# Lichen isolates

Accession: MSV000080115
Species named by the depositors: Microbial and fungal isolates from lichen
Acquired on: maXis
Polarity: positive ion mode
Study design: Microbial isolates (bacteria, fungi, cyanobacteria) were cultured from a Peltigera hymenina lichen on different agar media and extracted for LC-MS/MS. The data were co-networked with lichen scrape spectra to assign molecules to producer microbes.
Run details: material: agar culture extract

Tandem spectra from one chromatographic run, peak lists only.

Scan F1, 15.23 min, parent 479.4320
mz & I(rel) (%) \\
97.049 & 17 \\
125.107 & 24 \\
165.082 & 16 \\
184.891 & 15 \\
225.143 & 32 \\
240.155 & 17 \\
251.980 & 15 \\
276.253 & 22 \\
296.351 & 16 \\
318.270 & 23 \\
321.329 & 68 \\
322.327 & 24 \\
355.660 & 16 \\
385.353 & 18 \\
405.248 & 17 \\
407.294 & 16 \\
410.179 & 16 \\
421.356 & 38 \\
422.358 & 19 \\
428.832 & 19 \\
436.977 & 15 \\
437.797 & 17 \\
445.485 & 15 \\
452.219 & 28 \\
461.431 & 100 \\
462.433 & 54 \\
463.436 & 30 \\
476.149 & 20 \\
476.780 & 17 \\
477.359 & 21 \\
477.436 & 18 \\

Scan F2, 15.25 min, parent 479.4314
mz & I(rel) (%) \\
117.092 & 19 \\
173.157 & 19 \\
197.181 & 22 \\
211.047 & 30 \\
249.179 & 21 \\
255.121 & 21 \\
260.953 & 20 \\
270.255 & 22 \\
276.941 & 20 \\
299.829 & 29 \\
301.143 & 27 \\
320.878 & 19 \\
321.324 & 77 \\
322.325 & 25 \\
323.235 & 19 \\
338.139 & 29 \\
367.926 & 20 \\
386.310 & 31 \\
390.952 & 22 \\
401.219 & 23 \\
403.966 & 26 \\
408.942 & 25 \\
420.330 & 22 \\
421.361 & 64 \\
422.369 & 55 \\
423.367 & 23 \\
424.366 & 21 \\
430.829 & 21 \\
436.981 & 24 \\
455.152 & 21 \\
457.155 & 23 \\
459.212 & 21 \\
460.424 & 24 \\
461.420 & 100 \\
462.438 & 38 \\
463.433 & 34 \\

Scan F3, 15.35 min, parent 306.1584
mz & I(rel) (%) \\
88.050 & 23 \\
123.054 & 24 \\
148.824 & 18 \\
149.023 & 57 \\
165.089 & 23 \\
207.015 & 20 \\
226.128 & 20 \\
226.978 & 20 \\
229.143 & 16 \\
234.110 & 22 \\
238.916 & 17 \\
239.156 & 17 \\
284.228 & 25 \\
291.070 & 16 \\
304.172 & 17 \\
304.308 & 21 \\
306.161 & 100 \\

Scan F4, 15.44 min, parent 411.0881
mz & I(rel) (%) \\
106.125 & 81 \\
139.073 & 69 \\
173.018 & 84 \\
192.814 & 78 \\
220.149 & 91 \\
223.073 & 100 \\
250.207 & 64 \\
259.190 & 64 \\
269.048 & 64 \\
274.264 & 71 \\
286.248 & 62 \\
297.280 & 76 \\
306.046 & 86 \\
309.878 & 60 \\
315.155 & 100 \\
319.886 & 65 \\
321.159 & 67 \\
336.818 & 67 \\
351.158 & 71 \\
351.863 & 86 \\
353.197 & 78 \\
370.154 & 62 \\
371.147 & 90 \\
374.855 & 65 \\
375.326 & 62 \\
388.252 & 81 \\
389.151 & 65 \\
395.252 & 69 \\
402.954 & 72 \\
405.062 & 72 \\
407.208 & 62 \\
409.259 & 95 \\

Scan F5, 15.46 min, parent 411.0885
mz & I(rel) (%) \\
184.888 & 68 \\
203.133 & 75 \\
209.862 & 84 \\
236.122 & 67 \\
236.170 & 75 \\
261.918 & 75 \\
289.067 & 95 \\
294.975 & 77 \\
297.136 & 75 \\
305.058 & 65 \\
313.148 & 67 \\
316.295 & 81 \\
321.095 & 81 \\
323.177 & 70 \\
331.075 & 82 \\
335.056 & 86 \\
344.034 & 79 \\
344.112 & 77 \\
344.226 & 79 \\
368.276 & 100 \\
368.804 & 75 \\
370.009 & 84 \\
371.162 & 95 \\
376.244 & 65 \\
388.398 & 77 \\
391.802 & 77 \\
408.101 & 75 \\
409.179 & 79 \\
409.236 & 84 \\
409.296 & 65 \\

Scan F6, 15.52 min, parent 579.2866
mz & I(rel) (%) \\
55.050 & 7 \\
97.046 & 5 \\
153.109 & 7 \\
202.917 & 7 \\
218.802 & 5 \\
219.175 & 8 \\
231.114 & 5 \\
243.196 & 5 \\
245.080 & 6 \\
253.882 & 5 \\
265.148 & 7 \\
297.860 & 7 \\
298.306 & 6 \\
299.201 & 6 \\
299.284 & 6 \\
301.067 & 5 \\
301.141 & 100 \\
302.144 & 25 \\
304.971 & 5 \\
316.312 & 5 \\
385.188 & 5 \\
575.962 & 7 \\
576.411 & 6 \\
576.492 & 16 \\
577.362 & 6 \\
577.399 & 10 \\
577.495 & 5 \\

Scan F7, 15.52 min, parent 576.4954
mz & I(rel) (%) \\
106.101 & 8 \\
165.140 & 9 \\
185.002 & 6 \\
195.134 & 8 \\
195.930 & 7 \\
219.176 & 19 \\
220.184 & 9 \\
245.080 & 6 \\
297.240 & 8 \\
298.315 & 23 \\
299.305 & 7 \\
301.143 & 100 \\
302.136 & 14 \\
304.971 & 7 \\
316.323 & 7 \\
319.154 & 6 \\
337.015 & 10 \\
346.078 & 9 \\
396.195 & 7 \\
441.280 & 6 \\
505.359 & 7 \\
510.154 & 10 \\
528.344 & 6 \\
548.824 & 9 \\
561.353 & 9 \\
576.492 & 17 \\

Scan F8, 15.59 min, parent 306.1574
mz & I(rel) (%) \\
97.956 & 18 \\
149.022 & 66 \\
186.108 & 22 \\
187.858 & 16 \\
205.026 & 29 \\
224.046 & 17 \\
245.002 & 23 \\
255.041 & 22 \\
259.023 & 19 \\
265.177 & 19 \\
266.934 & 20 \\
289.219 & 19 \\
291.277 & 22 \\
303.142 & 20 \\
306.161 & 100 \\

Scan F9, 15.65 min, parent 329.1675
mz & I(rel) (%) \\
87.068 & 13 \\
96.999 & 12 \\
111.053 & 11 \\
119.016 & 13 \\
121.032 & 11 \\
128.933 & 11 \\
133.089 & 14 \\
144.084 & 12 \\
149.063 & 11 \\
157.067 & 11 \\
169.063 & 41 \\
169.921 & 10 \\
171.004 & 82 \\
171.075 & 15 \\
177.117 & 13 \\
181.153 & 12 \\
197.060 & 11 \\
209.940 & 13 \\
227.879 & 11 \\
235.211 & 13 \\
250.032 & 12 \\
255.073 & 14 \\
255.228 & 11 \\
261.127 & 26 \\
263.895 & 11 \\
269.112 & 11 \\
270.879 & 11 \\
271.335 & 12 \\
275.875 & 11 \\
286.282 & 32 \\
307.961 & 13 \\
308.670 & 13 \\
311.227 & 12 \\
326.276 & 12 \\
327.201 & 11 \\
327.251 & 100 \\

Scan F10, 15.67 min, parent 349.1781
mz & I(rel) (%) \\
86.014 & 74 \\
169.082 & 83 \\
175.223 & 81 \\
201.036 & 96 \\
214.186 & 85 \\
242.885 & 67 \\
266.959 & 83 \\
279.739 & 65 \\
298.702 & 65 \\
331.281 & 85 \\
334.181 & 100 \\
346.263 & 67 \\
347.323 & 81 \\

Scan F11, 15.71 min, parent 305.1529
mz & I(rel) (%) \\
67.029 & 2 \\
79.967 & 2 \\
149.024 & 14 \\
150.023 & 2 \\
159.858 & 2 \\
165.025 & 2 \\
175.134 & 2 \\
176.840 & 2 \\
199.251 & 2 \\
206.946 & 2 \\
219.989 & 2 \\
234.052 & 2 \\
237.171 & 2 \\
239.282 & 2 \\
245.064 & 2 \\
247.084 & 2 \\
249.097 & 2 \\
249.135 & 2 \\
255.267 & 2 \\
263.123 & 2 \\
278.247 & 2 \\
282.881 & 2 \\
285.128 & 2 \\
285.236 & 2 \\
293.217 & 2 \\
301.143 & 2 \\
302.148 & 2 \\
302.920 & 2 \\
303.141 & 5 \\
303.277 & 2 \\
305.157 & 100 \\

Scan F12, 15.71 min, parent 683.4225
mz & I(rel) (%) \\
135.001 & 41 \\
186.078 & 38 \\
201.143 & 38 \\
205.033 & 43 \\
265.959 & 39 \\
297.242 & 38 \\
356.264 & 39 \\
375.202 & 45 \\
441.343 & 58 \\
488.122 & 39 \\
488.188 & 56 \\
505.851 & 51 \\
528.504 & 43 \\
536.251 & 40 \\
543.535 & 39 \\
582.995 & 44 \\
615.523 & 100 \\
616.487 & 39 \\
679.484 & 49 \\
681.062 & 47 \\
